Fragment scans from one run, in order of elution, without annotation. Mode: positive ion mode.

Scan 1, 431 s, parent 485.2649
> 20 %: [449.2877]
5–20 %: [450.2916,485.2631]
≤ 5 %: [127.0197,220.8428]

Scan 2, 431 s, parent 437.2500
> 20 %: [335.1678,337.1815,355.1927,373.1902,378.2104]
5–20 %: [173.0113,215.0371,215.0581,271.0834,338.1857,354.1786,372.1924,396.2076]
≤ 5 %: [72.9373,151.0203,187.0270,369.2098,395.2099]

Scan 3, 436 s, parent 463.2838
> 20 %: [363.2209,381.2313,399.2418,422.2574]
5–20 %: [69.0339,382.2331,400.2444]
≤ 5 %: [67.0546,81.0704,83.0857,95.0853,109.1015,129.0545,221.7827,321.2088,339.2202,413.2597]

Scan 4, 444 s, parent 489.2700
> 20 %: [112.9911,131.0017,149.0123,187.0277,205.0385,223.0489,313.2044,387.2414,443.2690]
5–20 %: [172.0278,228.0550,246.0645,295.1932,331.2164,428.2691]
≤ 5 %: [261.1808,379.1800,459.7157]

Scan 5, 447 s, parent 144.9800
> 20 %: [62.9295,121.9662]
5–20 %: [103.9556,144.9822]
≤ 5 %: [131.9618]

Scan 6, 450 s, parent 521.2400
> 20 %: [449.2873,521.2430]
5–20 %: [104.1070,184.0731,450.2906]
≤ 5 %: [147.8799,172.8812,269.2858,275.7671,333.1503,449.2250,476.2968]

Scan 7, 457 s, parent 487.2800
> 20 %: [451.3034]
5–20 %: [452.3066]
≤ 5 %: [245.8392,265.8611]

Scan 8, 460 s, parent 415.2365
> 20 %: [313.2045,376.3187,377.3221]
5–20 %: [295.1936,331.2150,336.2198,378.3255]
≤ 5 %: [119.0854,314.2077,369.2311,415.2358]

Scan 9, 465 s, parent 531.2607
> 20 %: [375.1725,376.1760,531.2606]
5–20 %: [57.0703,263.0467,319.1094,377.1798,431.2341]
≤ 5 %: [256.3161,320.1115,347.9861]

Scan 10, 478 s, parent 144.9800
> 20 %: [62.9295,121.9662]
5–20 %: [103.9556,144.9822]
≤ 5 %: [131.9618]

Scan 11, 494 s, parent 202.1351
> 20 %: [113.9638,131.9743,154.9903]
5–20 %: [72.9374,112.9667]
≤ 5 %: [90.9477,121.9577,127.9795]

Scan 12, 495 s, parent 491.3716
> 20 %: [210.1855,491.3714]
5–20 %: [57.0705,90.9768,227.2115]
≤ 5 %: [67.0545,69.0703,77.9690,81.0701,95.0854,109.1015,149.0969,175.1482,267.0416,329.1787,352.1917,379.1661,435.2279]

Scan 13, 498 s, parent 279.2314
> 20 %: [57.0705,67.0547,69.0702,71.0860,81.0701,83.0857,95.0856,97.1013,109.1013,121.1014,123.1169,137.1327,219.0575,279.2348]
5–20 %: [107.0857,135.1170,139.1118,263.2377]

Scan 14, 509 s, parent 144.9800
> 20 %: [62.9295,103.9556,121.9661]
5–20 %: [144.9821]
≤ 5 %: [131.9617]

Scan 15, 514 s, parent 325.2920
> 20 %: [75.0264,93.0367,116.0526,325.2923]
5–20 %: [107.0523,233.9002,261.8948,284.2942]
≤ 5 %: [57.0704,69.0702,83.0858,97.1013,116.9718,238.8801,243.8844,284.9115]

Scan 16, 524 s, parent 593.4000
> 20 %: [593.4037]
5–20 %: [67.0548,81.0702,95.0855,109.1012,161.1328]
≤ 5 %: [68.0973]

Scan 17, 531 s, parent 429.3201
> 20 %: [429.3194]
5–20 %: [121.9663,123.9640,144.9819]
≤ 5 %: [70.9113,146.9805,165.0904,207.0274,347.1771,364.3553,389.6622]

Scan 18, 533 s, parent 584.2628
> 20 %: [286.1314,299.1385]
5–20 %: [89.0599,227.1179,297.1220,301.1163]
≤ 5 %: [57.0706,69.0338,71.0857,83.0857,95.0857,109.1010,111.0441,133.0859,271.1094,271.1432,300.1432,584.2582]

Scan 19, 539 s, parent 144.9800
> 20 %: [62.9295,103.9555,121.9661]
5–20 %: [144.9821]
≤ 5 %: [131.9617]

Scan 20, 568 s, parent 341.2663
> 20 %: [341.2663]
5–20 %: [283.2634]
≤ 5 %: [57.0705,86.0295,94.0162,147.0556,150.1373,197.7827,260.8164,295.8907]

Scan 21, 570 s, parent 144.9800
> 20 %: [121.9661]
5–20 %: [62.9294,103.9555,144.9821]
≤ 5 %: [131.9616]

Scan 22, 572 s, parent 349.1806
> 20 %: [349.1833]
5–20 %: [69.0702,81.0699,83.0857,93.0928,95.0856,97.1013,111.1167,115.8908,141.8291]
≤ 5 %: [50.9575]

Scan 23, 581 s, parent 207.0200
> 20 %: [115.9641]
5–20 %: [133.9747,156.9908,165.9910,184.0016,207.0175]
≤ 5 %: [116.9724,129.9798]

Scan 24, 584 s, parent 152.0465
> 20 %: [88.0043,89.0019,97.0095,111.0202]
5–20 %: [78.9990,95.0120,98.0072,100.0143,112.0178,115.9640,116.9720,133.9745,138.9800]
≤ 5 %: [83.0479,109.0149,117.9594,139.9879]

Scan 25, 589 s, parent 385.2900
> 20 %: [385.2923]
5–20 %: [115.9641]
≤ 5 %: [59.0755,152.9124,346.7279]

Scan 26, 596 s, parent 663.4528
> 20 %: [57.0703,59.0496,327.0782,383.1416,439.2021,495.2654,551.3277,607.3895]
5–20 %: [99.9718,117.0908,378.8029,440.2063,533.9613]

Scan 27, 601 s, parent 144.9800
> 20 %: [62.9295,121.9661]
5–20 %: [103.9555,144.9821]
≤ 5 %: [131.9617]

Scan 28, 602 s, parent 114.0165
> 20 %: [69.0701,74.0968,75.0474,81.0760,90.0012,91.0007,91.0579,96.0808,98.0592,99.0059,111.0648]

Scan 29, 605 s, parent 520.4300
> 20 %: [177.0544]
5–20 %: [57.0703,117.9596,149.0595]
≤ 5 %: [71.0859,85.1013,112.8953,115.9642,135.0445,151.9151,178.0589,187.1320,195.0636,205.1219,213.0756,233.1170,247.2788]

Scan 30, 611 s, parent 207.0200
> 20 %: [115.9641,133.9746]
5–20 %: [156.9907,165.9909,184.0015,207.0176]
≤ 5 %: [116.9725,129.9798,138.9801,142.9750]

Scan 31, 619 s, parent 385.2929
> 20 %: [385.2928]
5–20 %: [115.9642]
≤ 5 %: [128.9220,225.1053,302.1994,357.7066]

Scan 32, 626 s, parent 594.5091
> 20 %: [209.1171,237.1118]
5–20 %: [293.1742]
≤ 5 %: [57.0702,111.0447,115.9637,153.0548,155.1958,161.9833,181.0491,191.2255,210.1213,220.0719,237.0881,238.1148,507.4016]

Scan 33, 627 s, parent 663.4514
> 20 %: [57.0704,327.0775,383.1400,439.2050,495.2650,551.3295]
5–20 %: [54.0765,54.9980,59.0496,115.9641,307.2922,419.2892,496.2679,607.3934]

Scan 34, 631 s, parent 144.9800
> 20 %: [62.9295,121.9661]
5–20 %: [103.9556,144.9821]
≤ 5 %: [131.9617]

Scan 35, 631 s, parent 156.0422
> 20 %: [74.9377,115.9641,156.0421]
5–20 %: [74.0967,91.0004,100.0057,114.0165,130.0629,132.9904,133.9744]
≤ 5 %: [72.9375,73.9540,91.9642,94.9622,112.0118,112.0520,113.9641,116.9719]

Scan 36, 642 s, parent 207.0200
> 20 %: [115.9641,133.9745]
5–20 %: [156.9906,165.9908,184.0014,207.0175]
≤ 5 %: [116.9723,129.9794,138.9800]

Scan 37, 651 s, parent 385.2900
> 20 %: [115.9641,385.2914]
≤ 5 %: [87.0443]

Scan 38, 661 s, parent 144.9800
> 20 %: [62.9294,103.9555,121.9661]
5–20 %: [144.9821]
≤ 5 %: [131.9616]

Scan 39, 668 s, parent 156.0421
> 20 %: [115.9639,156.0420]
5–20 %: [74.0966,74.9378,91.0006,114.0167,130.0627,133.9744]
≤ 5 %: [54.9856,57.9352,73.9537,91.9642,92.9480,100.0058,101.1141,112.0522,114.0915,114.9798]

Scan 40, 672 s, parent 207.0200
> 20 %: [115.9641,133.9745]
5–20 %: [156.9906,165.9908,184.0014,207.0171]
≤ 5 %: [116.9723,129.9796,138.9800]

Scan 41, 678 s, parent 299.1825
> 20 %: [299.1826]
5–20 %: [115.9637,121.9566,166.0233]

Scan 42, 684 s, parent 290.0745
> 20 %: [267.0585,290.0742]
5–20 %: [95.0952,115.9637,121.9667,125.9978,139.9220,157.9748,163.0174,228.1401,265.0439]

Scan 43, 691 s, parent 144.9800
> 20 %: [62.9295,121.9661]
5–20 %: [103.9555,144.9821]
≤ 5 %: [131.9616]

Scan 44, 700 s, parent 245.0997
> 20 %: [116.9517,180.9548,203.9710,245.1000]
5–20 %: [118.9673,134.9624,162.0665,162.9447,198.9653,203.0925]
≤ 5 %: [56.9513,70.0258,163.0977,164.0829]

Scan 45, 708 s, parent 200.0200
> 20 %: [177.0084]
5–20 %: [117.9595]
≤ 5 %: [90.9767,91.0542,92.0576,135.9701,158.9980,191.0240]

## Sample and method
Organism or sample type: Mus musculus
Acquired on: Q Exactive
Preparation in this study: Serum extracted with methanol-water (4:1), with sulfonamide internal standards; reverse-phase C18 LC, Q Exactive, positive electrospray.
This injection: material: serum; strain: C57BL/6N; extract: methanol-water (4:1); treatment: control (no sleep deprivation); health: healthy; method: C18 reverse phase, positive mode, Q Exactive
Project: ONR Primary - plasma
Accession: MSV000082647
